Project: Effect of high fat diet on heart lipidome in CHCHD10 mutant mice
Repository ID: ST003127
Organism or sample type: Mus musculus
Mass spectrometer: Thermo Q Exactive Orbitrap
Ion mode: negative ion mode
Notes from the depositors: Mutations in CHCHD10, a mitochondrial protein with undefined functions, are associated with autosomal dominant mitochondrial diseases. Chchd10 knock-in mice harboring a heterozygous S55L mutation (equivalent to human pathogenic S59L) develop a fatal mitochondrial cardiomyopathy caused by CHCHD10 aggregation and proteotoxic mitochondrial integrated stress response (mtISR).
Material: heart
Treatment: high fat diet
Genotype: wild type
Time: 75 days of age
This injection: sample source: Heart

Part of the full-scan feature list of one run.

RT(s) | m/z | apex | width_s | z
450 | 1190.6430 | 1.4e5 | 6 | 1
450 | 567.9962 | 1.2e5 | 13 | -
450 | 782.2793 | 1.1e5 | 13 | -
450 | 611.3681 | 1.1e5 | 10 | -
450 | 1289.6688 | 1.0e5 | 9 | 1
450 | 656.3773 | 1.0e5 | 14 | -
450 | 1258.6314 | 9.5e4 | 8 | -
450 | 738.2755 | 9.3e4 | 15 | -
451 | 652.3239 | 5.0e5 | 13 | -
451 | 293.1760 | 2.9e5 | 16 | 1
451 | 716.2918 | 2.6e5 | 12 | 1
451 | 221.1545 | 6.3e4 | 10 | -
452 | 271.2279 | 2.8e5 | 7 | -
452 | 720.3112 | 2.5e5 | 16 | -
452 | 1149.6856 | 1.7e5 | 12 | 1
452 | 1295.6865 | 1.5e5 | 7 | 1
452 | 669.3149 | 7.2e4 | 17 | -
452 | 1239.6553 | 6.6e4 | 6 | -
452 | 1084.6991 | 6.4e4 | 10 | -
453 | 653.3415 | 4.9e5 | 16 | -
453 | 594.3779 | 4.8e5 | 9 | 1
453 | 626.3204 | 3.1e5 | 16 | 1
453 | 688.3210 | 2.6e5 | 16 | 1
453 | 693.3920 | 1.8e5 | 9 | -
453 | 766.3084 | 1.7e5 | 17 | 1
453 | 506.3249 | 1.4e5 | 7 | 1
453 | 781.2727 | 1.2e5 | 15 | -
453 | 694.3075 | 1.1e5 | 17 | -
453 | 834.2957 | 1.1e5 | 17 | -
453 | 1145.7020 | 9.4e4 | 9 | -
453 | 706.3429 | 8.5e4 | 7 | -
453 | 1217.6698 | 7.0e4 | 7 | -
453 | 870.4055 | 5.2e4 | 6 | -
454 | 772.3244 | 2.6e5 | 19 | 1
454 | 721.3275 | 1.9e5 | 17 | 1
454 | 789.3137 | 8.3e4 | 9 | -
454 | 705.3104 | 7.6e4 | 11 | -
454 | 737.3018 | 6.9e4 | 7 | -
454 | 669.4091 | 6.1e4 | 14 | -
454 | 783.2969 | 5.5e4 | 7 | -
454 | 1312.6733 | 5.4e4 | 14 | -
454 | 711.2981 | 5.3e4 | 7 | -
456 | 788.2988 | 9.9e4 | 17 | -
456 | 1170.7137 | 9.6e4 | 7 | 1
456 | 670.3308 | 6.4e4 | 8 | -
456 | 678.2927 | 5.3e4 | 6 | -
457 | 603.1140 | 3.0e5 | 8 | 1
457 | 513.0639 | 2.4e5 | 8 | 1
457 | 671.1013 | 7.5e4 | 8 | 1
457 | 840.3127 | 6.3e4 | 9 | 1
457 | 626.3473 | 5.5e4 | 9 | -
457 | 329.0470 | 5.1e4 | 8 | -
458 | 620.1045 | 5.8e5 | 8 | 1
458 | 715.3377 | 1.5e5 | 9 | 1
458 | 593.0850 | 1.4e5 | 7 | 1
458 | 564.3321 | 6.5e4 | 15 | 1
458 | 387.0352 | 5.5e4 | 8 | -
459 | 450.2994 | 3.3e5 | 9 | 1
459 | 732.3285 | 6.2e4 | 8 | -
463 | 602.3488 | 1.7e5 | 8 | 1
463 | 249.9782 | 7.7e4 | 16 | -
464 | 323.2593 | 4.4e5 | 9 | 1
464 | 984.1524 | 7.4e4 | 7 | -
464 | 736.2420 | 5.6e4 | 4 | -
465 | 231.9316 | 2.3e5 | 18 | -
465 | 1071.6611 | 1.3e5 | 6 | 1
465 | 746.2436 | 9.3e4 | 8 | -
465 | 662.2775 | 5.9e4 | 12 | -
466 | 538.2682 | 4.2e5 | 14 | -
466 | 632.2586 | 2.9e5 | 14 | -
466 | 628.2400 | 1.3e5 | 11 | -
466 | 1113.5661 | 1.3e5 | 8 | -
466 | 1484.9887 | 1.1e5 | 8 | 1
466 | 693.2207 | 9.2e4 | 13 | -
466 | 1128.6677 | 9.0e4 | 11 | 1
466 | 1104.5679 | 8.7e4 | 11 | -
466 | 630.2371 | 6.3e4 | 8 | -
466 | 675.2152 | 5.6e4 | 9 | -
467 | 1464.9250 | 6.5e5 | 7 | -
467 | 610.2676 | 5.9e5 | 12 | 1
467 | 1003.6741 | 5.8e5 | 11 | 1
467 | 1051.5962 | 5.6e5 | 9 | 1
467 | 1014.5384 | 3.0e5 | 7 | 1
467 | 580.2348 | 3.0e5 | 9 | 1
467 | 678.2551 | 2.6e5 | 12 | 1
467 | 1081.5861 | 2.1e5 | 11 | 1
467 | 1466.9265 | 1.9e5 | 6 | -
467 | 581.2612 | 1.8e5 | 14 | -
467 | 672.3362 | 1.8e5 | 6 | -
467 | 1067.5698 | 1.6e5 | 9 | -
467 | 480.5905 | 1.6e5 | 9 | 1
467 | 667.3951 | 1.5e5 | 5 | -
467 | 1046.5978 | 1.4e5 | 8 | 1
467 | 570.2788 | 1.1e5 | 11 | -
467 | 544.2803 | 1.1e5 | 8 | -
467 | 1005.5908 | 9.7e4 | 7 | -
467 | 828.3572 | 8.4e4 | 11 | -
467 | 1063.5571 | 8.4e4 | 8 | -
467 | 1496.8598 | 7.7e4 | 7 | -
467 | 1062.5696 | 7.4e4 | 8 | -
